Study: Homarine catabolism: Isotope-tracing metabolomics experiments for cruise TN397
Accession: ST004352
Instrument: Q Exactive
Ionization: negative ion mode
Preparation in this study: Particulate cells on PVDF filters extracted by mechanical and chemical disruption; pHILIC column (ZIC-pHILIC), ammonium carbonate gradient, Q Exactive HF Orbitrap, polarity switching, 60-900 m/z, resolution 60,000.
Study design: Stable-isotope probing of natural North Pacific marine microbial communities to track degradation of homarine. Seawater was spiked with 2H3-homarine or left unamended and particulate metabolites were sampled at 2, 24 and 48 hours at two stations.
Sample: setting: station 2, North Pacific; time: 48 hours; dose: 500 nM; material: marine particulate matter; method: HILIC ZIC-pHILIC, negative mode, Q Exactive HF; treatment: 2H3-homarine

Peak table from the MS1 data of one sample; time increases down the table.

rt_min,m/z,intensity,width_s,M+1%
8.96,248.7666,5.4e4,5,-
8.98,61.0174,4.5e5,5,-
8.98,145.0609,7.2e4,16,-
8.99,175.0608,2.0e5,17,-
8.99,105.0447,1.6e5,23,-
8.99,61.9981,7.0e4,23,-
8.99,243.0621,5.5e4,11,-
9.01,133.0145,9.8e4,13,-
9.01,188.0153,9.4e4,10,-
9.02,186.0182,3.0e5,12,-
9.02,182.0582,7.1e4,8,-
9.02,93.0194,4.5e4,23,-
9.02,152.0379,4.5e4,10,-
9.04,94.9239,3.8e5,33,-
9.04,209.9338,1.0e5,37,-
9.04,272.1085,7.6e4,11,-
9.04,112.0141,5.4e4,55,-
9.05,61.0011,2.4e5,5,-
9.05,270.1117,2.1e5,14,-
9.05,99.0188,1.2e5,25,-
9.05,151.0446,8.2e4,12,-
9.05,143.0452,7.2e4,26,-
9.05,211.0377,6.2e4,20,-
9.05,163.0989,6.0e4,25,-
9.05,117.0910,4.6e4,16,-
9.07,286.9120,1.5e5,34,-
9.07,185.0214,1.4e5,11,-
9.08,196.0645,1.9e5,104,-
9.10,162.0955,5.5e5,40,-
9.10,258.0985,1.8e5,14,-
9.11,92.9268,5.4e5,28,-
9.11,256.0940,6.1e4,12,-
9.11,144.0848,5.7e4,17,-
9.14,248.0535,3.0e5,142,-
9.14,178.0537,4.5e4,51,-
9.17,412.1475,9.6e4,15,-
9.19,289.0698,2.9e5,13,12
9.19,96.9203,6.8e4,7,-
9.21,132.8668,6.1e4,58,-
9.27,61.0174,2.5e5,6,-
9.30,175.0717,9.0e4,23,-
9.31,132.0557,5.1e5,22,-
9.31,91.0290,4.2e5,17,-
9.31,61.0025,8.6e4,6,-
9.31,160.0508,4.9e4,24,-
9.31,119.0353,4.6e4,10,-
9.31,61.0361,4.5e4,10,-
9.33,131.0354,2.3e5,31,-
9.33,80.0242,7.1e4,9,-
9.34,94.9239,3.6e5,4,-
9.36,216.0986,6.2e4,19,-
9.36,126.9025,4.9e4,22,-
9.37,61.0166,3.3e5,11,-
9.37,182.0929,8.3e4,9,-
9.39,91.0290,3.4e5,17,-
9.41,99.0187,8.8e4,6,-
9.44,259.1300,7.3e4,35,-
9.48,94.9239,3.6e5,9,-
9.48,61.0166,3.1e5,7,-
9.50,232.9245,8.4e4,55,-
9.53,156.9969,2.1e5,61,-
9.53,162.0767,6.2e4,22,-
9.54,157.0053,4.5e4,44,-
9.56,144.9690,1.2e5,26,-
9.57,257.9390,1.4e5,8,-
9.59,114.0549,2.9e5,12,-
9.59,259.9361,5.7e4,39,-
9.60,105.0447,1.1e5,31,-
9.62,156.0044,1.5e5,36,-
9.62,194.8035,4.5e4,90,-
9.64,180.0659,1.0e5,29,-
9.64,99.0187,7.9e4,7,-
9.64,116.0009,4.6e4,10,-
9.70,282.0845,1.6e5,14,-
9.73,87.9714,4.2e5,26,-
9.73,61.0174,1.3e5,7,-
9.74,318.0612,2.0e5,15,12
9.76,89.0232,8.7e4,68,-
9.77,280.0595,6.6e4,13,-
9.79,150.0551,5.4e4,13,-
9.82,106.9216,1.0e5,18,-
9.82,187.0971,5.4e4,16,-
9.84,245.0859,1.6e5,13,-
9.85,80.9156,2.9e5,11,-
9.87,99.0187,6.1e4,4,-
9.87,451.1434,4.5e4,16,-
9.88,489.4918,4.5e4,12,-
9.91,99.0187,6.5e4,9,-
9.93,414.1632,1.3e5,16,-
9.93,105.0182,9.0e4,15,-
9.93,168.0329,7.4e4,14,-
9.94,450.1400,2.6e5,15,-
9.94,452.1368,8.0e4,17,27
9.96,81.0446,9.0e4,20,-
9.97,94.9239,3.7e5,11,-
9.97,144.0848,1.6e5,12,-
9.99,143.0452,1.3e5,12,-
9.99,198.0725,1.1e5,13,-
10.00,149.0445,1.4e5,14,-
10.03,155.0106,1.8e5,12,-
10.05,94.9239,3.9e5,18,-
10.05,141.0660,3.1e5,11,-
10.05,204.0374,1.1e5,12,-
10.05,164.0379,8.3e4,12,-
10.05,177.0430,5.6e4,10,-
10.06,202.0403,1.5e5,11,-
10.08,96.9210,8.1e4,80,-
10.08,168.0603,6.9e4,10,-
10.10,199.0373,7.4e4,11,-
10.11,166.0633,2.0e5,12,-
10.11,159.0766,5.2e4,17,-
10.13,107.0356,3.4e5,4,7
10.13,61.0167,2.7e5,10,-
10.13,61.0016,5.5e4,9,-
10.13,97.0183,4.6e4,16,-
10.14,99.0187,7.7e4,5,-
10.16,187.0607,1.1e5,12,-
10.19,128.8911,2.7e5,67,-
10.22,124.0063,2.1e5,27,-
10.23,130.8882,2.7e5,58,-
10.26,108.9187,1.6e5,28,-
10.26,110.9157,6.1e4,24,-
10.26,273.1207,5.9e4,15,-
10.29,327.1199,1.2e5,13,20
10.34,245.1142,9.1e4,14,-
10.35,196.0740,5.5e4,13,-
10.35,694.0027,4.5e4,11,-
10.37,92.0242,3.1e5,17,-
10.37,128.8911,2.8e5,23,-
10.37,152.0457,4.7e4,51,-
10.37,676.9997,4.5e4,6,-
10.39,127.9423,8.3e4,24,-
10.39,80.0242,7.0e4,34,-
10.40,353.9875,5.5e4,23,-
10.45,515.9927,1.1e5,33,-
10.45,489.4916,8.9e4,16,-
10.45,542.4945,4.8e4,31,-
10.46,438.4850,5.2e4,25,-
10.48,78.9177,9.8e4,11,-
10.48,383.4847,8.6e4,26,-
10.48,225.0167,5.3e4,13,-
10.48,308.0854,4.8e4,13,-
10.49,127.0503,2.2e5,11,-
10.49,356.9831,2.0e5,44,-
10.49,152.9949,9.6e4,12,-
10.49,435.4891,7.1e4,19,-
10.49,624.9951,5.9e4,37,-
10.49,171.0057,4.6e4,9,-
10.51,106.9216,1.9e5,49,-
10.51,247.0556,9.6e4,9,-
10.51,146.9661,4.7e4,22,-
10.51,191.0668,4.6e4,12,-
10.52,354.9860,2.2e5,30,-
10.52,167.0202,1.8e5,12,-
10.52,149.0445,1.7e5,11,-
10.52,91.9655,1.3e5,49,-
10.52,357.9816,1.1e5,23,-
10.52,491.4884,6.8e4,17,-
10.52,836.0098,6.5e4,13,67
10.52,694.6681,5.3e4,26,-
10.52,458.9959,4.6e4,20,-
10.54,303.9798,2.3e5,48,-
10.54,246.9822,1.9e5,41,-
10.54,409.9862,1.5e5,40,-
10.54,199.9697,1.1e5,49,-
10.54,623.9961,1.0e5,17,-
10.54,306.0883,7.0e4,9,-
10.54,162.0733,6.5e4,8,-
10.54,513.9957,5.5e4,12,-
10.54,260.0777,5.2e4,11,-
10.54,248.0617,5.1e4,8,-
10.54,332.4784,4.7e4,16,-
10.55,125.9453,3.3e5,50,-
10.55,301.9827,2.9e5,51,-
10.55,164.0828,2.8e5,10,-
10.55,695.3334,8.2e4,11,-
10.55,622.9979,7.0e4,16,-
10.55,516.9909,6.9e4,12,48
10.55,384.4835,6.8e4,14,-
10.55,837.3402,6.6e4,12,-
10.55,286.9121,5.7e4,11,-
10.55,380.4886,4.8e4,7,-
10.55,567.9978,4.7e4,8,-
10.57,119.0894,5.4e5,9,6
10.57,277.0930,2.0e5,14,-
10.57,160.0607,2.0e5,9,-
10.57,203.0556,1.7e5,11,-
10.57,270.1117,1.1e5,12,-
10.57,461.9913,1.0e5,18,-
10.57,382.4862,9.6e4,11,-
10.57,146.0718,8.0e4,12,-
10.57,307.1036,7.3e4,17,-
10.57,570.9933,6.4e4,14,-
10.57,434.4908,5.2e4,14,-
10.57,191.0559,4.4e4,15,-
10.58,197.9727,4.6e5,51,-
10.58,94.9239,3.8e5,12,-
10.58,144.9690,3.7e5,50,-
10.58,123.9482,3.1e5,49,-
10.58,250.9763,1.7e5,47,-
10.58,328.4843,1.5e5,32,-
10.58,299.9856,1.4e5,45,-
10.58,120.0957,9.9e4,8,-
10.58,358.9801,8.7e4,17,-
10.58,621.9995,8.0e4,10,-
10.58,488.4929,7.4e4,8,-
10.58,838.6713,6.7e4,12,-
10.58,252.9735,6.1e4,45,-
10.58,352.9891,5.7e4,16,-
10.58,492.4867,5.5e4,14,-
10.58,730.0041,5.3e4,11,-
10.58,500.3227,4.8e4,7,-
10.58,571.9911,4.8e4,14,-
10.60,462.9897,2.5e5,33,-
10.60,108.9187,2.0e5,28,-
10.60,345.1305,2.0e5,11,18
10.60,460.9927,1.5e5,26,-
10.60,305.9770,1.2e5,27,-
10.60,411.9833,1.1e5,31,-
10.60,466.9838,8.4e4,20,-
10.60,99.0188,6.3e4,10,-
10.60,625.9933,5.6e4,15,-
10.60,543.4929,5.0e4,18,-
10.60,568.9963,4.8e4,21,-
10.62,329.4829,1.8e5,33,-
10.62,355.9844,1.5e5,33,-
10.62,250.0487,7.3e4,34,-
10.63,407.9892,1.3e5,24,-
10.63,144.8688,1.1e5,55,-
10.63,127.9424,1.1e5,17,-
10.63,596.4962,8.9e4,15,-
10.63,517.9897,8.1e4,37,-
10.63,110.9157,7.5e4,19,-
10.63,695.9988,6.0e4,19,-
10.65,464.9864,1.8e5,38,30
10.65,112.9982,1.5e5,223,-
10.65,463.9879,1.1e5,17,-
10.65,327.4860,9.8e4,27,-
10.65,331.4800,9.8e4,36,-
10.65,595.4976,6.1e4,19,-
10.65,598.4932,5.8e4,18,-
10.66,408.9876,9.0e4,5,-
10.66,436.4877,8.8e4,10,-
10.66,838.0050,8.8e4,7,-
10.66,597.4945,7.9e4,11,-
10.66,437.4866,6.5e4,22,-
10.66,498.9907,6.4e4,11,-
10.66,499.6567,6.4e4,11,-
10.66,410.9850,5.7e4,34,-
10.66,381.4879,4.9e4,12,-
10.66,498.3250,4.6e4,38,-
10.68,174.0764,3.1e5,11,10
10.68,330.4814,1.7e5,35,-
10.68,490.4899,7.3e4,31,-
10.68,569.9945,5.5e4,26,-
10.68,148.8629,4.8e4,23,-
10.71,94.9239,3.6e5,11,-
10.74,128.8911,4.8e5,10,-
10.74,305.0880,1.4e5,19,-
10.74,146.8658,1.3e5,48,-
10.74,108.9009,4.6e4,12,-
10.76,184.0068,2.4e5,158,-
10.76,110.9249,2.1e5,24,-
10.76,126.9025,7.0e4,11,-
10.78,112.9220,1.3e5,26,-
10.78,159.9833,6.3e4,8,-
10.81,118.0499,4.1e5,11,-
10.81,132.8854,2.7e5,10,-
10.81,330.0612,1.2e5,18,-
10.81,92.9588,9.9e4,10,-
10.81,100.9699,5.5e4,41,-
10.82,189.0875,2.2e5,7,-
10.82,286.9120,2.0e5,7,-
10.82,105.0446,1.5e5,4,-
10.82,232.9244,1.1e5,8,-
10.82,190.0720,8.4e4,8,-
10.84,79.9561,2.7e5,12,-
10.84,191.0191,2.2e5,10,-
10.84,181.9654,1.3e5,7,-
10.84,209.9338,1.2e5,20,-
10.84,155.9102,1.1e5,4,-
10.84,157.9074,9.8e4,5,-
10.84,330.9190,9.2e4,5,-
10.84,162.0766,8.7e4,8,-
10.84,132.8668,8.1e4,9,-
10.84,219.9269,7.4e4,6,-
10.84,312.9087,6.6e4,6,-
10.84,217.9297,6.4e4,5,-
10.84,108.9364,6.0e4,15,-
10.84,183.9622,5.5e4,7,-
10.85,210.9313,4.3e5,20,-
10.85,130.9563,4.3e5,5,-
10.85,91.0290,4.2e5,15,-
10.85,134.8937,3.8e5,6,-
10.85,132.9534,1.9e5,5,-
10.85,378.1075,1.3e5,7,-
10.85,247.0404,8.6e4,8,-
10.85,88.0392,8.1e4,8,-
10.85,335.0953,5.1e4,8,-
10.87,249.0220,1.9e5,7,-
10.87,271.0043,1.4e5,8,-
10.87,136.8907,1.2e5,8,-
10.87,125.0057,1.1e5,9,-
10.87,204.0509,1.1e5,8,-
10.87,185.0450,6.6e4,13,-
10.87,74.9607,6.0e4,5,-
10.87,100.0029,5.7e4,23,-
10.87,167.8360,5.5e4,10,-
10.87,84.0272,4.8e4,8,-
10.88,61.9981,9.6e4,21,-
10.88,169.8333,6.4e4,8,-
10.88,133.0591,4.8e4,19,-
10.88,211.9122,4.7e4,8,-
10.90,181.0711,1.9e5,12,-
10.90,90.0086,1.8e5,5,-
10.90,125.0039,4.9e4,14,-
10.92,61.0005,5.4e5,8,-
10.92,61.1154,2.0e5,13,-
10.92,297.9728,1.1e5,7,-
10.92,88.9869,5.5e4,14,-
10.93,93.0002,4.7e4,8,-
10.95,61.0430,5.5e4,19,-
10.96,61.0270,8.0e4,16,-
10.96,119.0604,4.8e4,9,-
10.98,167.0569,5.7e4,25,-
10.98,133.0397,5.3e4,16,-
10.99,140.0456,4.6e4,28,-
11.01,321.0495,2.3e5,14,-
11.01,170.9962,6.6e4,18,-
11.01,135.0554,4.5e4,9,-
11.02,288.9091,5.2e4,16,-
11.05,165.0397,2.7e5,14,-
11.07,154.0613,3.8e5,13,-
11.07,95.9750,2.5e5,13,-
11.07,145.0133,1.8e5,10,-
11.07,193.0172,8.6e4,8,-
11.08,84.0079,1.8e5,41,-
11.08,194.9055,6.9e4,15,-
11.10,154.9465,3.0e5,47,-
11.10,101.0233,2.5e5,14,-
11.10,98.0347,4.9e4,14,-
11.12,174.9541,9.1e4,11,-
11.13,122.0348,1.8e5,4,-
11.13,173.9568,9.7e4,49,-
11.15,280.1040,3.7e5,9,16
11.15,228.0639,1.0e5,10,-
11.15,61.0045,7.9e4,13,-
11.15,185.0824,4.6e4,10,-
11.18,215.0325,1.6e5,30,-
11.21,331.1149,5.2e5,10,-
11.21,286.1065,1.8e5,10,-
11.21,237.0614,1.3e5,13,-
11.21,236.1139,1.0e5,13,-
11.21,217.0297,6.0e4,15,-
11.21,61.9695,5.8e4,8,-
11.21,193.0135,5.7e4,7,-
11.21,162.0777,5.4e4,15,-
11.21,248.7667,5.3e4,15,-
11.21,288.1034,5.3e4,8,-
11.21,183.0669,5.2e4,27,-
11.21,228.0696,4.7e4,14,-
11.23,85.0283,3.2e5,16,-
11.23,72.9919,1.5e5,17,-
11.24,61.0016,1.4e5,8,-
11.24,287.1250,1.1e5,10,-
11.24,250.1295,8.0e4,11,-
11.24,80.0106,5.5e4,48,-
11.26,191.0556,1.8e5,13,-
11.26,143.0340,6.7e4,8,-
11.26,202.0729,5.4e4,11,-
11.26,210.0782,4.6e4,7,-
11.27,332.1183,8.4e4,9,-
11.27,211.9120,6.3e4,15,-
11.27,96.9183,5.2e4,14,-
11.27,101.0788,5.0e4,8,-
11.27,139.0504,4.7e4,31,-
11.29,145.0687,2.5e5,9,-
11.29,178.0363,1.4e5,11,-
11.29,130.0499,5.2e4,12,-
11.29,212.2352,4.6e4,6,-
11.30,129.0547,9.1e4,26,-
11.30,235.9533,7.4e4,16,-
11.30,120.0192,5.1e4,16,-
11.32,173.0448,4.3e5,9,8
11.32,146.0751,8.9e4,8,-
11.33,146.0643,1.5e5,10,-
11.33,305.0115,6.0e4,9,-
11.33,203.0558,5.6e4,21,-
11.35,127.0502,2.0e5,11,-
11.35,61.0271,1.0e5,21,-
11.36,113.0345,1.5e5,20,-
11.36,319.0273,1.4e5,9,-
11.36,167.0431,8.1e4,9,-
11.36,286.9122,5.0e4,10,-
11.38,241.0118,8.0e4,9,-
11.38,61.0367,6.6e4,9,-
11.38,215.0559,4.5e4,20,-
11.41,118.0499,1.3e5,9,-
11.41,214.0783,5.4e4,6,-
11.42,115.0389,4.3e5,14,-
